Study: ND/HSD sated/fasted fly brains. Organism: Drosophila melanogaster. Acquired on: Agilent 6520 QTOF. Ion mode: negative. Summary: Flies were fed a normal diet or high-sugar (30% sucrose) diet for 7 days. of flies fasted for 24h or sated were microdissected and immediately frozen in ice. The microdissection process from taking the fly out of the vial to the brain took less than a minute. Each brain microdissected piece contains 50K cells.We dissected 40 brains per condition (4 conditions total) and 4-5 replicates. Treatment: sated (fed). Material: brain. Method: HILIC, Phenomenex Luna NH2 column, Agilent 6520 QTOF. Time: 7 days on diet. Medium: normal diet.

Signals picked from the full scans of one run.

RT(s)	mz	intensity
14	214.910	8.3e2
14	176.981	6.9e2
15	255.234	2.2e3
15	285.044	1.1e3
19	270.881	1.5e3
20	214.913	9.4e2
21	141.015	9.2e2
22	249.027	1.1e3
22	141.019	7.8e2
23	254.905	7.2e2
23	150.934	7.0e2
25	335.901	1.6e3
25	209.068	7.0e2
27	234.920	9.6e2
29	210.923	1.9e3
29	141.013	7.7e2
30	176.927	8.5e2
30	257.926	8.0e2
31	397.864	8.7e2
32	253.023	8.1e2
34	270.878	1.2e3
37	129.093	7.5e2
38	398.862	8.6e2
42	176.982	8.1e2
43	257.927	7.1e2
45	314.903	7.1e2
51	199.171	8.7e2
53	186.974	8.5e2
56	155.947	1.5e3
57	227.199	7.8e2
58	174.061	7.1e2
59	247.050	1.5e3
59	358.880	8.1e2
63	312.906	1.2e3
65	274.880	9.4e2
66	270.881	1.4e3
66	259.921	8.3e2
67	285.050	1.1e3
69	417.074	7.4e2
70	356.993	8.2e2
74	352.858	7.7e2
75	254.904	7.5e2
76	1034.992	8.6e2
76	969.001	8.0e2
76	330.919	7.9e2
77	176.929	9.9e2
77	330.913	7.7e2
77	150.937	7.0e2
79	138.939	7.8e2
79	209.067	7.6e2
80	257.924	8.7e2
80	440.875	7.4e2
81	288.909	1.4e3
81	234.922	1.2e3
83	1030.013	9.5e2
83	397.859	8.8e2
83	318.884	7.8e2
86	358.876	8.1e2
87	156.948	1.5e3
88	214.910	7.0e2
89	247.048	1.7e3
90	155.946	1.5e3
90	270.880	1.5e3
90	285.045	1.2e3
90	115.077	1.0e3
90	194.902	6.9e2
91	234.923	1.0e3
91	358.881	8.0e2
91	261.059	7.6e2
92	253.021	1.1e3
94	609.555	1.2e3
94	637.586	9.7e2
94	677.535	7.1e2
97	597.509	1.6e3
97	682.295	1.1e3
97	459.326	9.8e2
97	610.555	7.4e2
98	235.180	1.2e3
98	240.060	9.0e2
98	224.031	8.2e2
98	714.410	7.7e2
99	653.300	2.4e3
99	582.533	7.5e2
99	581.527	6.9e2
100	592.577	2.2e3
100	285.099	1.9e3
100	524.275	1.3e3
100	297.046	1.1e3
100	314.077	1.0e3
100	431.138	9.6e2
100	549.534	9.5e2
100	149.009	8.9e2
100	297.123	7.7e2
100	534.490	7.5e2
101	629.553	2.0e3
101	396.345	1.9e3
101	508.478	1.7e3
101	473.285	1.3e3
101	219.174	8.6e2
101	364.360	8.1e2
102	389.255	2.3e3
102	544.451	1.9e3
102	316.243	1.8e3
102	598.511	1.6e3
102	507.490	1.3e3
102	334.307	1.1e3
102	585.512	9.8e2
102	214.144	8.8e2
102	590.489	7.5e2
103	247.045	1.6e3
103	546.457	1.3e3
103	669.163	1.2e3
103	352.321	9.9e2
103	412.335	9.8e2
103	428.345	8.6e2
103	392.261	8.0e2
104	411.274	2.2e3
104	375.208	1.3e3
104	770.567	1.1e3
104	380.218	8.8e2
104	782.564	8.0e2
104	645.119	7.9e2
104	318.236	7.0e2
104	736.446	7.0e2
105	830.602	2.4e3
105	334.234	2.3e3
105	804.574	2.1e3
105	704.460	2.0e3
105	657.459	1.9e3
105	828.571	1.5e3
105	373.280	1.5e3
105	768.546	1.3e3
105	170.120	1.3e3
105	401.266	1.2e3
105	691.464	1.2e3
105	758.566	1.1e3
105	675.476	1.1e3
105	693.452	1.1e3
105	435.360	1.1e3
105	386.262	1.0e3
105	690.470	8.5e2
105	833.594	7.2e2
106	346.216	1.9e3
106	812.545	1.5e3
106	802.560	1.3e3
106	720.461	1.2e3
106	700.498	1.1e3
106	395.222	9.5e2
106	208.132	9.0e2
106	291.217	8.0e2
106	722.474	7.9e2
106	394.219	7.0e2
107	313.254	8.6e2
107	669.453	7.3e2
107	439.314	7.0e2
108	764.533	1.9e3
108	852.541	1.5e3
108	578.344	1.4e3
108	177.040	1.3e3
108	762.528	9.6e2
108	672.469	9.5e2
108	876.540	7.3e2
109	681.297	1.9e3
109	582.346	1.5e3
109	554.328	1.2e3
109	556.329	1.1e3
109	552.329	1.1e3
109	719.469	9.5e2
110	233.045	1.4e3
110	253.031	1.2e3
110	878.551	9.3e2
110	674.270	8.8e2
111	700.513	2.0e3
111	653.305	1.2e3
111	314.080	1.1e3
111	352.251	8.5e2
112	661.521	2.5e3
112	415.300	2.0e3
112	698.493	1.9e3
112	686.485	1.8e3
112	631.482	1.7e3
112	720.487	1.5e3
112	411.274	1.4e3
112	721.479	1.2e3
112	674.481	1.0e3
112	724.510	9.7e2
112	710.476	8.6e2
112	383.250	8.2e2
112	796.549	8.1e2
112	658.495	7.2e2
113	176.045	2.2e3
113	210.920	1.4e3
113	121.030	1.3e3
113	247.050	1.2e3
113	826.541	9.8e2
113	570.471	8.8e2
113	604.518	8.6e2
113	286.910	8.2e2
114	193.050	1.8e3
114	141.016	1.7e3
